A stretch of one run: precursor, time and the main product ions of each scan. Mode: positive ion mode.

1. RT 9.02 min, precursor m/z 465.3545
<peaks>
pk 84.9337 447,
pk 158.9681 492,
pk 159.9735 834,
pk 178.8434 700,
pk 196.1528 477,
pk 226.9499 477,
pk 285.7637 432,
pk 294.7731 447,
pk 294.9645 552,
pk 318.9261 462,
pk 319.9541 552,
pk 320.2568 417,
pk 353.1152 432,
pk 359.0757 880,
pk 362.9248 477,
pk 392.3573 700,
pk 392.7201 626,
pk 394.0820 760,
pk 423.3256 700,
pk 426.8300 626,
pk 435.2097 641,
pk 444.7742 746,
pk 445.3579 686,
pk 453.3571 507,
pk 459.2754 403,
pk 463.2665 999,
pk 463.2962 730,
pk 463.3686 700,
pk 463.4435 522
</peaks>

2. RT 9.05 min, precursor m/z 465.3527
<peaks>
pk 94.9506 241,
pk 158.9674 706,
pk 181.0265 465,
pk 226.9518 603,
pk 252.1585 758,
pk 324.3896 189,
pk 328.9654 827,
pk 361.7530 465,
pk 397.2276 138,
pk 432.7905 999,
pk 434.2077 258,
pk 435.1663 396,
pk 459.9219 258,
pk 460.9170 413,
pk 462.8332 362,
pk 463.1459 276,
pk 463.2833 878,
pk 463.3551 413
</peaks>

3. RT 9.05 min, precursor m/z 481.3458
<peaks>
pk 137.8943 64,
pk 186.1285 623,
pk 217.1198 569,
pk 315.2141 290,
pk 344.8596 558,
pk 345.2404 397,
pk 365.2854 430,
pk 366.2832 322,
pk 367.2896 376,
pk 367.3796 86,
pk 370.2133 226,
pk 379.1899 494,
pk 398.3113 290,
pk 408.3037 387,
pk 419.1938 333,
pk 423.3203 601,
pk 424.3071 279,
pk 439.3489 451,
pk 440.3549 355,
pk 441.2884 999,
pk 442.2964 591,
pk 442.3369 451,
pk 448.9670 172,
pk 478.3618 612,
pk 479.2778 344,
pk 479.3737 419
</peaks>

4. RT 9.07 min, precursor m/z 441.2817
<peaks>
pk 188.1513 567,
pk 209.9201 68,
pk 239.9738 68,
pk 271.3107 365,
pk 335.7577 351,
pk 337.7153 405,
pk 356.7581 500,
pk 358.1542 500,
pk 387.1255 567,
pk 390.0760 702,
pk 424.9836 148,
pk 437.0281 365,
pk 438.5005 513,
pk 439.3484 432,
pk 439.5062 999
</peaks>

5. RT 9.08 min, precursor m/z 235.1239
<peaks>
pk 106.1321 972,
pk 122.9531 999,
pk 205.2360 131,
pk 209.8783 972,
pk 210.9494 473,
pk 217.9824 421,
pk 219.9379 710,
pk 222.8876 920,
pk 233.1080 736
</peaks>

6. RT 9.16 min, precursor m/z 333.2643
<peaks>
pk 120.0835 999,
pk 287.8830 910,
pk 331.1389 375,
pk 331.1788 500
</peaks>

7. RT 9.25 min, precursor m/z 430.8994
<peaks>
pk 81.0055 11,
pk 131.0367 56,
pk 158.9584 184,
pk 165.0376 13,
pk 180.2272 82,
pk 184.0170 91,
pk 226.7584 84,
pk 226.9454 999,
pk 227.1241 45,
pk 227.9552 95,
pk 227.9798 39,
pk 229.0690 30,
pk 235.1210 80,
pk 247.1330 41,
pk 294.9315 149,
pk 318.8665 54,
pk 321.8445 54,
pk 362.9050 71,
pk 362.9283 175,
pk 363.9271 58,
pk 389.3233 61,
pk 428.1006 84,
pk 428.1789 22,
pk 428.3143 119,
pk 429.3087 145
</peaks>

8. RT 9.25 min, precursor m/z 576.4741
<peaks>
pk 93.0839 93,
pk 116.8740 50,
pk 149.9944 66,
pk 164.9183 241,
pk 184.8901 83,
pk 226.9472 52,
pk 265.1950 56,
pk 280.7105 58,
pk 298.0982 93,
pk 307.9058 91,
pk 350.2602 62,
pk 371.2114 54,
pk 375.1947 66,
pk 387.2252 54,
pk 430.8889 70,
pk 435.3001 72,
pk 439.1204 56,
pk 442.2958 76,
pk 447.8677 56,
pk 465.1789 87,
pk 485.4020 76,
pk 508.2203 64,
pk 531.6911 66,
pk 533.5054 105,
pk 543.3468 64,
pk 562.7515 58,
pk 567.8575 72,
pk 573.3812 60,
pk 573.4222 52,
pk 573.4556 68,
pk 574.3630 66,
pk 574.3934 68,
pk 574.4525 70,
pk 574.6838 138,
pk 576.4774 999
</peaks>

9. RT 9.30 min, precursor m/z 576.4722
<peaks>
pk 142.9341 252,
pk 164.9176 188,
pk 210.9158 124,
pk 213.2055 119,
pk 226.9369 238,
pk 241.1998 179,
pk 256.9279 124,
pk 282.2599 215,
pk 323.1773 225,
pk 395.3496 197,
pk 396.4307 137,
pk 409.2048 202,
pk 419.2538 156,
pk 437.8599 133,
pk 441.2857 156,
pk 475.7008 174,
pk 477.2517 170,
pk 501.2777 188,
pk 506.3302 192,
pk 507.1232 220,
pk 509.2229 119,
pk 512.2680 170,
pk 529.3119 211,
pk 531.6878 206,
pk 535.3563 156,
pk 536.3469 183,
pk 556.0212 128,
pk 572.3730 151,
pk 573.3742 211,
pk 573.4952 128,
pk 573.6355 261,
pk 574.3267 211,
pk 574.4891 156,
pk 576.4692 999
</peaks>

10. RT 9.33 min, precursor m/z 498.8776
<peaks>
pk 151.9327 62,
pk 158.9593 96,
pk 163.1880 10,
pk 198.9453 94,
pk 226.9402 999,
pk 227.9354 68,
pk 245.0545 88,
pk 294.9254 137,
pk 296.9176 50,
pk 297.1131 58,
pk 318.8665 60,
pk 320.8456 80,
pk 324.7898 62,
pk 341.1752 62,
pk 360.3022 54,
pk 362.9157 255,
pk 363.1374 34,
pk 363.9305 80,
pk 364.9097 161,
pk 366.2959 60,
pk 384.2732 20,
pk 429.1419 86,
pk 430.8740 84,
pk 450.5364 70,
pk 457.3060 58,
pk 458.3318 102,
pk 464.1948 86,
pk 478.4270 68,
pk 483.4683 24,
pk 491.2848 94,
pk 494.1210 34,
pk 497.3204 115,
pk 497.3737 68
</peaks>

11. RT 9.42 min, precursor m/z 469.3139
<peaks>
pk 287.1899 821,
pk 313.1952 642,
pk 333.0781 446,
pk 352.1708 517,
pk 415.3587 250,
pk 425.1385 839,
pk 427.4398 464,
pk 464.4476 375,
pk 466.3703 696,
pk 466.3940 785,
pk 466.8183 999,
pk 467.2613 589,
pk 467.3388 286,
pk 467.5539 767,
pk 467.7993 785
</peaks>

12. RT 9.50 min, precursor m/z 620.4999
<peaks>
pk 173.0821 558,
pk 209.1555 735,
pk 226.9414 632,
pk 252.9938 529,
pk 282.2776 588,
pk 287.2045 500,
pk 307.1498 485,
pk 352.9001 529,
pk 362.9235 999,
pk 363.2502 661,
pk 430.9173 500,
pk 484.9550 544,
pk 523.2856 411,
pk 524.3014 529,
pk 533.2213 485,
pk 550.3804 441,
pk 571.4215 558,
pk 571.8831 470,
pk 579.2748 411,
pk 588.4073 544,
pk 594.9381 411,
pk 609.3553 661,
pk 617.0488 661,
pk 617.3405 646,
pk 617.4283 573,
pk 617.5412 544,
pk 618.4190 455,
pk 618.4920 411
</peaks>

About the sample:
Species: Homo sapiens
Instrument: maXis
Preparation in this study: Skin swabs extracted in 50% ethanol, analysed by LC-MS/MS on a Bruker maXis qTOF.
Time: day 4
Material: facial skin swab
Title: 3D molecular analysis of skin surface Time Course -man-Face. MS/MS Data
